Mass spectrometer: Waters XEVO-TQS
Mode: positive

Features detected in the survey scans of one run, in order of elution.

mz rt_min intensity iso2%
492.979 5.29 8.6e5 -
339.943 5.29 7.0e5 -
136.151 5.34 3.3e6 -
118.934 5.34 1.2e6 -
233.631 5.34 1.1e6 -
367.081 5.34 9.5e5 -
341.927 5.34 8.5e5 -
136.023 5.40 2.9e6 -
135.767 5.40 2.8e6 -
135.959 5.40 2.6e6 -
135.703 5.40 2.3e6 -
422.254 5.40 1.4e6 -
182.235 5.40 9.9e5 -
250.336 5.40 9.4e5 -
171.866 5.40 9.3e5 -
136.087 5.45 3.0e6 -
136.215 5.45 1.9e6 -
145.240 5.45 1.5e6 -
136.279 5.50 1.9e6 -
135.511 5.50 1.4e6 -
146.776 5.50 1.1e6 -
331.687 5.50 9.1e5 -
492.723 5.56 1.0e6 -
343.719 5.56 1.0e6 -
140.375 5.56 7.2e5 -
339.559 5.61 1.0e6 -
360.873 5.61 9.4e5 -
181.723 5.61 6.5e5 -
366.633 5.61 6.0e5 -
227.742 5.61 5.9e5 -
135.575 5.66 1.9e6 -
149.784 5.66 1.5e6 -
358.569 5.66 1.1e6 -
234.015 5.66 8.0e5 -
359.081 5.66 7.8e5 -
164.953 5.71 2.9e6 -
164.633 5.71 2.7e6 -
124.246 5.71 2.5e6 -
141.911 5.71 1.3e6 -
278.626 5.71 1.0e6 -
